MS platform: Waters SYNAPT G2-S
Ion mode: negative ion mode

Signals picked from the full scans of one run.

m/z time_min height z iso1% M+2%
599.491 14.42 6.0e2 - - -
752.557 14.42 5.6e2 1 37 -
654.560 14.42 5.2e2 - - -
529.398 14.42 4.6e2 - - -
351.211 14.42 4.5e2 - - -
572.399 14.42 3.6e2 - - -
749.483 14.42 3.5e2 - - -
186.120 14.42 3.4e2 - - -
292.984 14.42 3.4e2 - - -
151.049 14.42 3.2e2 - - -
754.602 14.47 3.1e3 1 57 -
744.574 14.47 1.2e3 1 54 -
698.581 14.47 1.0e3 - - -
822.580 14.47 6.6e2 - - -
737.503 14.47 5.0e2 - - -
467.263 14.47 3.4e2 - - -
728.587 14.54 2.1e3 1 53 -
765.566 14.54 1.3e3 1 60 -
718.560 14.54 1.0e3 1 46 -
796.566 14.54 9.0e2 - - -
696.567 14.54 7.5e2 - - -
666.561 14.54 6.5e2 - - -
705.497 14.54 5.2e2 1 62 -
686.540 14.54 4.0e2 - - -
656.537 14.59 3.3e2 - - -
609.521 14.65 3.4e3 1 47 -
395.377 14.65 4.8e2 - - -
287.070 14.70 4.6e3 - - -
668.576 14.70 1.4e3 1 48 -
746.575 14.70 4.3e2 - - -
712.595 14.75 1.9e3 1 52 -
768.615 14.75 1.2e3 1 63 -
758.585 14.75 5.3e2 - - -
759.585 14.75 4.1e2 1 75 -
710.580 14.80 2.1e3 1 51 -
575.117 14.80 1.9e3 - - -
742.602 14.80 1.5e3 1 70 -
680.573 14.80 9.5e2 1 62 -
700.558 14.80 7.7e2 1 63 94
732.575 14.80 6.8e2 - - -
664.581 14.80 6.3e2 - - -
810.581 14.80 4.5e2 1 80 -
699.588 14.80 3.7e2 - - -
734.575 14.80 3.7e2 - - -
779.574 14.80 3.6e2 - - -
387.274 14.80 3.2e2 - - -
731.473 14.85 8.9e3 1 49 15
751.554 14.85 7.2e2 - - -
697.570 14.85 3.3e2 - - -
682.589 14.95 1.1e3 1 47 -
850.610 14.95 5.6e2 - - -
306.082 14.95 4.2e2 - - -
295.186 14.95 3.4e2 - - -
250.148 14.95 3.3e2 - - -
275.090 14.95 3.2e2 - - -
694.588 15.03 1.9e3 1 64 -
782.629 15.03 1.6e3 - - -
726.609 15.03 1.5e3 - - -
711.587 15.03 8.2e2 - - -
772.602 15.03 6.7e2 1 72 -
747.579 15.03 6.2e2 - - -
684.566 15.03 5.3e2 - - -
685.565 15.03 4.5e2 - - -
756.616 15.08 3.2e3 - - -
724.594 15.08 1.7e3 1 38 -
746.587 15.08 1.2e3 - - -
777.545 15.08 7.9e2 - - -
778.551 15.08 6.5e2 - - -
748.582 15.08 5.4e2 - - -
794.597 15.08 4.8e2 - - -
190.896 15.08 3.7e2 - - -
325.160 15.08 3.5e2 - - -
948.744 15.08 3.3e2 - - -
699.582 15.08 3.3e2 - - -
295.153 15.08 3.1e2 - - -
695.500 15.13 4.5e2 - - -
779.582 15.18 7.9e2 1 53 -
796.644 15.18 7.3e2 1 66 -
753.492 15.18 3.3e2 - - -
322.209 15.18 3.3e2 - - -
740.623 15.23 2.9e3 1 45 16
696.602 15.23 1.8e3 1 54 -
757.618 15.23 1.1e3 - - -
730.592 15.23 9.1e2 1 53 45
767.639 15.23 8.7e2 - - -
686.571 15.23 4.6e2 - - -
758.594 15.23 4.3e2 - - -
100.938 15.23 4.2e2 - - -
716.577 15.23 4.0e2 - - -
738.609 15.28 2.6e3 1 54 -
770.631 15.28 1.6e3 1 67 -
708.602 15.28 1.0e3 1 58 -
692.609 15.28 5.9e2 1 63 -
760.603 15.28 5.3e2 - - -
838.611 15.28 3.7e2 - - -
763.520 15.33 1.6e3 1 59 42
165.039 15.33 4.1e2 - - -
387.102 15.33 3.9e2 - - -
793.596 15.38 1.0e3 - - -
577.130 15.38 5.2e2 - - -
822.653 15.38 3.8e2 - - -
382.168 15.38 3.2e2 - - -
912.533 15.38 3.2e2 - - -
710.616 15.43 1.1e3 1 63 -
780.649 15.43 9.1e2 1 40 -
810.656 15.43 5.6e2 - - -
795.537 15.43 4.4e2 - - -
700.585 15.43 3.6e2 - - -
821.620 15.43 3.5e2 - - -
800.633 15.43 3.3e2 - - -
784.644 15.51 2.1e3 - - -
754.636 15.51 1.7e3 - - -
722.616 15.51 1.5e3 1 54 -
752.622 15.51 9.5e2 - - -
774.618 15.51 8.0e2 1 58 45
852.625 15.51 6.2e2 1 50 -
118.935 15.51 6.0e2 - - -
166.933 15.51 3.5e2 - - -
801.632 15.51 3.4e2 - - -
807.610 15.56 9.0e2 1 73 32
724.630 15.61 2.4e3 1 43 -
794.665 15.61 1.4e3 1 64 -
836.668 15.61 5.8e2 1 51 -
811.659 15.61 4.4e2 - - -
966.580 15.61 3.8e2 - - -
768.651 15.66 3.3e3 1 57 13
785.646 15.66 1.2e3 1 35 -
758.621 15.66 9.8e2 1 50 41
197.067 15.66 6.9e2 - - -
744.606 15.66 6.1e2 - - -
788.632 15.66 4.8e2 - - -
250.150 15.66 3.7e2 - - -
263.131 15.66 3.3e2 - - -
805.562 15.71 3.6e3 - - -
766.636 15.71 1.6e3 - - -
798.658 15.71 1.5e3 1 74 -
794.662 15.71 1.1e3 1 78 -
753.622 15.71 1.0e3 - - -
736.630 15.71 8.6e2 1 52 -
263.166 15.71 7.0e2 - - -
727.611 15.71 6.6e2 - - -
701.595 15.71 6.5e2 1 43 -
236.911 15.71 5.7e2 - - -
836.640 15.71 4.3e2 - - -
821.624 15.76 7.4e2 1 65 -
950.594 15.76 4.6e2 - - -
267.197 15.76 4.1e2 - - -
363.211 15.76 3.4e2 - - -
850.681 15.76 3.4e2 - - -
761.561 15.76 3.3e2 - - -
738.644 15.81 1.5e3 1 49 -
223.033 15.81 6.1e2 - - -
820.675 15.81 6.0e2 - - -
808.677 15.81 5.0e2 - - -
728.610 15.81 5.0e2 - - -
955.575 15.81 4.8e2 - - -
759.563 15.81 4.5e2 - - -
812.671 15.86 1.6e3 1 48 -
782.664 15.86 1.4e3 1 66 -
715.610 15.86 7.1e2 - - -
865.522 15.86 5.5e2 - - -
802.644 15.86 5.3e2 - - -
772.638 15.86 4.5e2 - - -
766.665 15.86 4.5e2 - - -
849.649 15.86 4.2e2 - - -
611.503 15.86 3.9e2 - - -
293.138 15.86 3.8e2 - - -
750.643 15.91 1.7e3 - - -
835.638 15.91 4.7e2 - - -
806.564 15.99 2.4e3 1 50 20
822.691 15.99 7.4e2 - - -
788.917 15.99 5.9e2 - - -
485.325 15.99 3.4e2 - - -
333.201 15.99 3.4e2 - - -
441.184 15.99 3.2e2 - - -
796.679 16.04 2.9e3 1 58 14
703.611 16.04 8.1e2 - - -
786.651 16.04 7.8e2 - - -
742.627 16.04 7.7e2 - - -
93.046 16.04 4.6e2 - - -
866.524 16.04 4.4e2 1 60 -
242.085 16.04 4.4e2 - - -
850.650 16.04 4.0e2 - - -
863.667 16.04 3.1e2 - - -
729.623 16.09 3.2e3 1 57 -
752.656 16.09 1.9e3 1 51 -
755.637 16.09 1.6e3 1 69 -
128.046 16.09 6.8e2 - - -
781.651 16.09 6.5e2 - - -
954.573 16.09 6.4e2 - - -
784.639 16.09 5.0e2 - - -
213.118 16.09 3.2e2 - - -
1027.750 16.14 6.9e2 1 50 -
193.166 16.14 4.6e2 - - -
239.062 16.14 3.5e2 - - -
864.664 16.14 3.3e2 - - -
285.132 16.14 3.2e2 - - -
196.031 16.19 1.2e3 - - -
766.672 16.19 1.2e3 - - -
717.627 16.19 6.6e2 - - -
267.159 16.19 4.3e2 - - -
245.986 16.19 4.2e2 - - -
197.161 16.19 3.7e2 - - -
269.176 16.19 3.5e2 - - -
237.153 16.19 3.3e2 - - -
743.639 16.24 1.2e3 1 56 -
810.694 16.24 1.1e3 - - -
835.551 16.24 6.6e2 - - -
186.045 16.24 6.3e2 - - -
348.946 16.24 5.1e2 - - -
833.591 16.24 4.2e2 1 67 -
716.423 16.24 4.0e2 - - -
840.699 16.24 3.6e2 - - -
612.356 16.24 3.2e2 - - -
1031.739 16.29 2.5e3 - - -
236.911 16.29 1.6e3 1 17 -
778.671 16.29 1.3e3 - - -
938.761 16.29 9.4e2 - - -
1030.728 16.29 9.3e2 - - -
237.113 16.29 6.3e2 - - -
281.175 16.29 6.1e2 - - -
836.553 16.29 5.9e2 - - -
850.719 16.29 5.4e2 - - -
378.907 16.29 4.2e2 - - -
151.049 16.29 3.9e2 - - -
269.139 16.29 3.8e2 - - -
517.167 16.29 3.2e2 - - -
780.686 16.34 2.0e3 - - -
731.639 16.34 1.7e3 - - -
309.142 16.34 1.3e3 - - -
783.662 16.34 1.2e3 - - -
879.596 16.34 7.2e2 1 49 -
964.772 16.34 4.9e2 - - -
770.654 16.34 4.4e2 - - -
222.162 16.34 3.5e2 - - -
757.652 16.40 2.7e3 1 51 -
315.191 16.40 4.2e2 - - -
218.987 16.40 3.6e2 - - -
239.069 16.40 3.4e2 - - -
159.985 16.47 1.2e3 - - -
241.147 16.47 6.6e2 - - -
195.072 16.47 6.4e2 - - -
934.767 16.47 5.5e2 - - -
1055.778 16.47 5.3e2 1 66 -
128.939 16.47 4.3e2 - - -
167.115 16.47 3.9e2 - - -
193.095 16.47 3.7e2 - - -
84.951 16.47 3.5e2 - - -
425.240 16.47 3.2e2 - - -
197.969 16.52 4.7e2 - - -
788.921 16.52 3.6e2 - - -
771.664 16.52 3.4e2 - - -
989.707 16.52 3.2e2 - - -
211.139 16.52 3.2e2 - - -
209.160 16.52 3.1e2 - - -
294.948 16.57 4.5e3 - - -
271.228 16.57 1.3e3 1 30 -
966.784 16.57 9.6e2 - - -
922.768 16.57 6.7e2 - - -
152.987 16.57 6.4e2 - - -
325.160 16.57 6.0e2 - - -
429.136 16.57 5.9e2 - - -
162.028 16.57 5.3e2 - - -
323.183 16.57 4.6e2 - - -
920.753 16.57 4.6e2 - - -
497.309 16.57 4.3e2 - - -
257.213 16.57 3.5e2 - - -
103.988 16.57 3.3e2 - - -
293.175 16.63 1.2e4 - - -
158.984 16.63 8.6e3 - - -
877.593 16.63 2.1e3 - - -
200.969 16.63 1.2e3 - - -
274.981 16.63 7.6e2 - - -
949.779 16.63 4.7e2 - - -
831.593 16.63 4.1e2 - - -
356.906 16.63 3.9e2 - - -
185.918 16.63 3.6e2 - - -
195.033 16.63 3.5e2 - - -
146.994 16.63 3.2e2 - - -
505.121 16.63 3.2e2 - - -
362.188 16.63 3.2e2 - - -
808.713 16.68 1.3e3 - - -
785.678 16.68 7.6e2 - - -
180.998 16.68 4.8e2 - - -
395.230 16.68 4.6e2 - - -
209.087 16.68 3.7e2 - - -
616.314 16.68 3.5e2 - - -
377.149 16.68 3.4e2 - - -
962.793 16.73 6.1e2 1 79 -
936.780 16.73 5.4e2 - - -
395.233 16.73 4.7e2 - - -
277.180 16.73 4.5e2 - - -
194.054 16.73 4.2e2 - - -
323.158 16.73 3.6e2 - - -
115.000 16.73 3.4e2 - - -
248.168 16.73 3.4e2 - - -
265.110 16.73 3.2e2 - - -
240.137 16.73 3.1e2 - - -
294.178 16.78 2.6e3 - - -
713.423 16.78 2.4e3 - - -
204.976 16.78 1.3e3 - - -
297.241 16.78 9.0e2 - - -
715.422 16.78 8.9e2 1 37 -
269.212 16.78 6.4e2 - - -
250.963 16.78 5.9e2 - - -
227.133 16.78 4.8e2 - - -
57.987 16.78 4.0e2 - - -
577.131 16.78 3.9e2 - - -
263.131 16.78 3.3e2 - - -
265.181 16.78 3.2e2 - - -
952.768 16.78 3.1e2 - - -
236.108 16.83 3.0e3 - - -
221.159 16.83 1.7e3 - - -
723.450 16.83 1.1e3 1 44 -
295.949 16.83 1.1e3 - - -
950.795 16.83 9.0e2 - - -
361.156 16.83 8.6e2 - - -
921.637 16.83 8.2e2 - - -
948.780 16.83 6.5e2 - - -
313.234 16.83 5.0e2 - - -
250.148 16.83 4.8e2 - - -
405.253 16.83 4.5e2 - - -
371.234 16.83 4.4e2 - - -
544.282 16.83 4.1e2 - - -
337.232 16.83 4.0e2 - - -
695.499 16.83 4.0e2 - - -
264.935 16.83 3.9e2 - - -
223.124 16.83 3.7e2 - - -
243.182 16.83 3.6e2 - - -
832.595 16.83 3.4e2 - - -
569.304 16.83 3.2e2 - - -
571.314 16.83 3.2e2 - - -
878.596 16.88 1.4e3 - - -
976.808 16.88 7.3e2 1 79 -
994.813 16.88 5.2e2 - - -
333.129 16.88 5.2e2 - - -
791.429 16.88 4.9e2 - - -
479.351 16.88 4.5e2 - - -
295.153 16.88 4.3e2 - - -
253.146 16.88 4.1e2 - - -
243.199 16.88 3.9e2 - - -
409.296 16.88 3.8e2 - - -
287.185 16.88 3.8e2 - - -
655.379 16.88 3.6e2 - - -
365.189 16.88 3.5e2 - - -
1020.824 16.88 3.5e2 - - -
323.181 16.88 3.4e2 - - -
310.171 16.96 9.6e2 - - -
211.103 16.96 9.5e2 - - -
431.170 16.96 5.2e2 - - -
918.772 16.96 4.6e2 - - -
295.178 16.96 4.6e2 - - -
327.249 16.96 3.4e2 - - -
222.845 16.96 3.2e2 - - -
285.242 17.01 4.7e2 - - -
991.826 17.01 3.5e2 - - -
367.276 17.01 3.4e2 - - -
249.966 17.01 3.4e2 - - -
445.127 17.01 3.4e2 - - -
979.593 17.01 3.3e2 - - -
267.155 17.01 3.2e2 - - -
932.789 17.06 9.4e2 - - -
129.986 17.06 4.4e2 - - -
160.984 17.06 4.0e2 - - -
919.635 17.11 2.0e3 1 75 -
978.821 17.11 6.6e2 - - -
267.145 17.11 4.9e2 - - -
360.965 17.11 4.0e2 - - -
980.596 17.11 3.4e2 - - -
499.339 17.11 3.2e2 - - -
714.426 17.16 9.7e2 - - -
529.397 17.16 3.8e2 - - -
299.184 17.16 3.5e2 - - -
237.081 17.16 3.5e2 - - -
946.800 17.21 5.6e2 - - -
285.206 17.21 5.1e2 - - -
990.823 17.21 4.2e2 - - -
922.638 17.21 3.9e2 - - -
873.634 17.21 3.9e2 1 75 -
198.974 17.21 3.8e2 - - -
291.158 17.26 7.2e2 - - -
307.153 17.26 7.1e2 - - -
1018.848 17.26 4.7e2 - - -
297.018 17.26 4.6e2 - - -
960.816 17.31 1.0e3 1 55 -
335.218 17.31 6.7e2 - - -
613.356 17.31 3.8e2 - - -
987.706 17.36 8.6e2 1 76 -
1032.859 17.36 4.4e2 - - -
100.938 17.36 3.8e2 - - -
974.825 17.44 6.1e2 - - -
197.998 17.44 3.9e2 - - -
249.034 17.44 3.5e2 - - -
154.983 17.49 1.9e3 - - -
279.232 17.49 4.8e2 - - -
200.865 17.49 4.8e2 - - -
343.205 17.49 4.7e2 - - -
180.121 17.49 4.2e2 - - -
510.854 17.49 3.4e2 - - -
681.483 17.49 3.3e2 - - -
